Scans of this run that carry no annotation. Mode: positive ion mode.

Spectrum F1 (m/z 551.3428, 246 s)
strong (>30%): 199.133
medium (5-30%): 87.044 89.057 133.082 151.004 177.112 200.135 229.138 243.158 287.186 297.159 415.196 419.259 433.707 459.290 490.271 513.543 521.697 527.141 527.501 548.308 549.315

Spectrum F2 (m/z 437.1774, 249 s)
strong (>30%): 437.173
medium (5-30%): 87.040 105.071 134.106 139.096 161.093 197.118 236.135 238.144 239.124 299.144 301.152 308.204 339.169 357.247 359.172 368.111 377.158 378.159 379.165 379.203 435.250

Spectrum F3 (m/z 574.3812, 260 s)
strong (>30%): 143.105 574.373
medium (5-30%): 80.055 87.043 89.058 102.068 124.083 133.085 134.093 144.083 144.114 175.085 177.113 199.123 218.947 221.139 245.120 285.832 351.823 557.348 572.292
weak (<5%): 168.107

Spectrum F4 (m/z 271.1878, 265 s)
strong (>30%): 271.187
medium (5-30%): 98.973 107.083 117.064 119.078 136.972 151.105 167.084 181.063 202.162 211.030 261.134

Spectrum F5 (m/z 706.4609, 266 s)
strong (>30%): 89.059 143.104 706.462
medium (5-30%): 93.068 102.067 124.078 133.084 161.119 177.110 188.104 195.123 197.129 213.159 363.182 368.453 421.247 583.224 642.531 689.427 690.456 704.194 704.421

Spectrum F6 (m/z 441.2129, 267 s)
strong (>30%): 439.191 441.211
medium (5-30%): 93.072 95.050 97.066 103.057 160.118 161.096 201.125 247.049 261.143 319.153 321.153 326.693 379.170 381.187
weak (<5%): 118.071 139.052 177.126 207.091 379.134 413.221

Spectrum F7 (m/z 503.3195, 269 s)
strong (>30%): 503.321
medium (5-30%): 89.056 117.089 132.115 168.106 196.951 199.124 201.125 261.152 433.777 445.174 482.715 500.250 501.273
weak (<5%): 77.048 141.087 162.097 189.097 212.138 330.685 428.719 501.221

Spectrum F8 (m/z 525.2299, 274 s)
strong (>30%): 523.228 525.234
medium (5-30%): 89.015 89.058 102.070 119.079 121.053 146.099 171.136 175.114 177.107 185.141 243.149 300.916 309.677 379.161 405.189 432.785 465.217 466.223 492.798 514.324

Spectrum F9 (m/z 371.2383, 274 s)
strong (>30%): 237.147 371.238
medium (5-30%): 89.051 119.034 135.113 149.089 177.126 209.121 251.130 264.957 288.948 297.174 324.071 329.191 350.204 369.195 369.228
weak (<5%): 105.067 131.081 250.082 292.154 310.136

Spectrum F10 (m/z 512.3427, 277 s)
strong (>30%): 133.084 169.121 495.312
medium (5-30%): 102.066 119.083 151.112 153.006 171.112 173.128 174.078 210.123 391.215 394.902 450.786 453.211 458.954 464.658 500.279 506.299 509.293 509.595 512.338

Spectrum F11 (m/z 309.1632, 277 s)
strong (>30%): 147.079 169.103 278.112 287.131 287.912 307.154 309.163
medium (5-30%): 119.091 125.101 126.098 135.080 149.130 157.124 175.006 207.174 211.854 245.126 248.948 249.114 270.037 283.117 293.192

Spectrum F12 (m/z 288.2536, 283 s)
strong (>30%): 288.250
medium (5-30%): 88.074 109.095 153.127 219.093 242.245 250.063 255.132
weak (<5%): 145.020 149.129 162.073 213.145 229.111 249.037 271.230 281.965

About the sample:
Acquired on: maXis
Study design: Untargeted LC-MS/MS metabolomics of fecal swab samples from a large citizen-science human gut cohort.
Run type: blank
Dataset: AmericanGut3K dataset
Keywords: Fecal
Accession: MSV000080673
